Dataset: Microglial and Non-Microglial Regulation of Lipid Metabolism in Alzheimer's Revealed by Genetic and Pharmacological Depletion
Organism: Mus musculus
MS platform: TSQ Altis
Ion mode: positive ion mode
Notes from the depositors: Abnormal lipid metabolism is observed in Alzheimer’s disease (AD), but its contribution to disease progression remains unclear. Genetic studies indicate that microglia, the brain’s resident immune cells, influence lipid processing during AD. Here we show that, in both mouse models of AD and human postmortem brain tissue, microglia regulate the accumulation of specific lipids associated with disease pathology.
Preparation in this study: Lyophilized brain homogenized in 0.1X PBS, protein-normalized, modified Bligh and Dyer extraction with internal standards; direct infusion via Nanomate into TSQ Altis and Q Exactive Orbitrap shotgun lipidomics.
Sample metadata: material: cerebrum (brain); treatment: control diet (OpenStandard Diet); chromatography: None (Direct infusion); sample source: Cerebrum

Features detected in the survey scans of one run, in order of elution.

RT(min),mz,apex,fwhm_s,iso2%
6.21,810.6,2.1e6,30,-
6.21,834.6,1.8e6,31,-
6.21,854.6,1.2e6,18,-
6.21,826.5,1.1e6,17,-
6.21,688.6,7.4e5,22,-
6.21,856.6,6.9e5,20,-
6.21,828.6,6.6e5,21,-
6.21,643.5,4.5e5,10,-
6.21,879.6,3.7e5,33,-
6.21,872.6,3.4e5,21,-
6.21,868.6,3.4e5,21,-
6.21,625.6,3.1e5,6,-
6.21,964.5,3.1e5,21,-
6.21,906.6,2.8e5,24,-
6.21,727.7,2.8e5,18,-
6.21,937.8,2.1e5,17,-
6.21,951.3,1.6e5,22,-
6.23,857.7,8.9e5,19,-
6.23,698.4,3.0e5,18,-
6.23,965.1,2.1e5,16,-
6.23,947.0,1.9e5,16,-
6.41,893.5,6.2e5,18,-
6.41,961.1,2.5e5,22,-
6.41,930.8,2.4e5,33,-
6.41,954.3,2.3e5,16,-
6.41,936.9,1.9e5,19,-
6.41,968.5,1.9e5,25,-
6.41,949.5,1.8e5,33,-
6.43,941.8,2.9e5,33,-
6.43,991.7,2.3e5,25,-
6.43,967.9,2.2e5,19,-
6.43,960.0,1.9e5,16,-
6.44,703.1,2.8e5,14,-
6.44,924.1,2.4e5,20,-
6.44,927.9,2.3e5,14,-
6.44,998.0,2.3e5,14,-
6.44,973.8,2.1e5,22,-
6.44,934.1,2.1e5,19,-
6.44,686.9,2.0e5,3,-
6.44,967.1,1.9e5,18,-
6.44,950.9,1.9e5,16,-
6.45,639.9,2.3e5,3,-
6.45,986.3,2.1e5,14,-
6.45,919.6,2.1e5,16,-
6.45,977.4,2.1e5,25,-
6.45,958.0,2.0e5,14,-
6.45,622.6,2.0e5,3,-
6.45,962.4,1.9e5,21,-
6.45,926.1,1.8e5,14,-
6.45,621.8,1.8e5,15,-
6.47,781.6,9.8e5,33,-
6.47,624.9,2.1e5,16,-
6.76,969.3,2.2e6,22,-
6.79,767.6,1.4e6,3,-
6.79,747.6,1.3e6,3,-
6.79,795.6,6.6e5,3,-
6.79,815.4,4.0e5,3,-
6.79,817.3,2.0e5,3,-
6.79,965.3,1.4e5,4,-
6.79,889.1,1.4e5,3,-
6.79,823.6,1.3e5,4,-
6.80,739.5,7.0e5,3,-
6.80,759.5,4.3e5,3,-
6.80,689.4,4.2e5,3,-
6.80,705.3,2.6e5,3,-
6.87,760.6,3.2e6,7,-
6.87,667.3,2.6e6,4,-
6.87,747.5,2.4e6,3,-
6.87,685.3,2.4e6,3,-
6.87,649.3,2.0e6,4,-
6.87,655.4,1.8e6,3,-
6.87,732.4,1.4e6,4,-
6.87,810.6,1.2e6,4,-
6.87,705.4,1.1e6,3,-
6.87,719.4,1.1e6,6,-
6.87,664.4,1.0e6,4,-
6.87,648.3,9.7e5,4,-
6.87,684.4,7.8e5,3,-
6.87,862.5,4.4e5,6,-
6.87,890.2,3.5e5,5,-
6.87,921.3,2.6e5,6,-
6.88,674.4,2.4e6,7,30
6.88,703.3,1.6e6,3,-
6.88,607.4,1.4e6,6,-
6.88,657.5,1.2e6,4,-
6.88,663.3,1.1e6,4,-
6.88,709.4,1.1e6,3,-
6.88,707.5,1.1e6,3,-
6.88,645.5,1.1e6,7,-
6.88,749.5,1.0e6,6,-
6.88,665.3,9.9e5,4,-
6.88,617.4,9.7e5,3,-
6.88,651.4,9.1e5,6,-
6.88,671.4,8.4e5,8,-
6.88,677.4,8.4e5,3,-
6.88,702.4,8.1e5,3,-
6.88,714.4,8.1e5,4,-
6.88,730.5,7.6e5,6,-
6.88,713.4,7.2e5,6,-
6.88,652.4,7.0e5,4,-
